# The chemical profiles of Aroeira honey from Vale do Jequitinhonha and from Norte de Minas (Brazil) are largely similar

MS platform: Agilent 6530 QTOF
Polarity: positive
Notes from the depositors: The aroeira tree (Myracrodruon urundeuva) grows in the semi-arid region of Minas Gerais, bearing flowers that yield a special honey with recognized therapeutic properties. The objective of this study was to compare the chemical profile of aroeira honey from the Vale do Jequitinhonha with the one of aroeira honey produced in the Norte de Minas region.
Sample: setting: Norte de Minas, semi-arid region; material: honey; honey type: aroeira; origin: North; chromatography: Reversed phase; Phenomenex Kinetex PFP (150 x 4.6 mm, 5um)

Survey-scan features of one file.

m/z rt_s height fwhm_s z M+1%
257.111 719 2.3e3 3 - -
297.233 719 2.0e3 17 - -
265.017 719 1.9e3 8 - -
286.101 719 1.8e3 4 - -
207.096 719 1.5e3 9 - -
309.089 719 1.4e3 6 - -
303.138 719 1.4e3 7 - -
130.060 719 1.3e3 4 - -
943.992 719 1.3e3 6 - -
441.798 719 1.2e3 30 - -
123.075 720 4.3e3 3 - -
176.980 720 2.2e3 5 - -
159.077 720 1.7e3 26 - -
163.069 720 1.3e3 4 - -
348.117 720 2.3e3 17 - -
241.085 720 1.8e3 3 - -
427.140 720 1.7e3 4 - -
279.151 720 1.4e3 7 - -
150.120 720 1.2e3 7 - -
313.121 721 3.4e3 5 - -
450.240 721 2.9e3 5 2 36
282.069 721 2.0e3 3 - -
348.081 721 1.9e3 18 - -
273.164 721 1.8e3 3 - -
476.207 721 1.6e3 4 - -
352.093 721 1.5e3 16 - -
161.053 721 1.5e3 8 - -
133.093 721 1.3e3 3 - -
428.158 721 1.3e3 5 - -
191.101 721 1.2e3 6 - -
151.107 721 1.2e3 6 - -
353.237 721 2.5e3 3 - -
118.911 721 2.1e3 3 - -
244.935 721 1.5e3 12 - -
377.110 722 5.1e3 8 - -
186.140 722 1.7e3 7 - -
303.144 722 1.6e3 4 - -
123.081 723 1.6e3 6 - -
143.959 724 4.6e3 4 - -
323.140 724 3.0e3 5 - -
247.131 724 2.7e3 6 - -
184.985 724 2.7e3 6 - -
139.963 724 2.5e3 5 - -
205.083 724 1.9e3 5 - -
131.930 724 4.2e3 5 - -
100.958 724 2.7e3 6 - -
241.944 724 1.7e3 4 - -
109.102 724 1.6e3 4 - -
101.962 724 1.4e3 4 - -
137.964 724 1.3e3 4 - -
100.932 724 1.2e3 8 - -
106.065 725 1.9e3 5 - -
133.928 725 1.5e3 6 - -
145.955 725 1.4e3 6 - -
167.107 725 1.3e3 4 - -
307.190 725 1.2e3 4 - -
209.115 725 1.2e3 5 - -
244.942 725 1.2e3 5 - -
151.035 726 3.4e3 6 - -
128.986 726 2.4e3 6 - -
367.066 726 1.7e3 4 - -
223.130 726 1.7e3 5 - -
141.090 726 1.5e3 4 - -
158.002 726 1.4e3 4 - -
136.931 726 1.4e3 5 - -
313.125 726 1.3e3 5 - -
125.096 726 1.2e3 5 - -
355.129 726 4.5e3 6 - -
242.944 726 4.0e3 5 - -
135.044 726 4.0e3 4 - -
243.087 726 1.9e3 5 - -
110.975 726 1.5e3 4 - -
130.159 727 3.2e3 6 - -
121.052 727 3.1e3 5 - -
185.041 727 2.4e3 4 - -
240.942 727 2.3e3 5 - -
115.958 727 2.2e3 5 - -
171.102 727 2.1e3 6 - -
299.089 727 2.1e3 5 - -
198.148 727 2.0e3 4 - -
159.084 727 1.8e3 4 - -
197.078 727 1.7e3 5 - -
223.092 727 1.6e3 11 - -
265.069 727 1.5e3 5 - -
216.158 727 1.4e3 5 - -
233.077 727 1.3e3 5 - -
143.002 727 1.3e3 5 - -
347.085 727 3.2e3 5 - -
369.153 727 2.9e3 5 - -
375.199 727 2.6e3 6 - -
150.027 727 1.6e3 5 - -
453.784 728 1.9e3 3 - -
158.998 728 1.5e3 7 - -
101.966 728 1.4e3 4 - -
126.972 729 4.8e3 7 - -
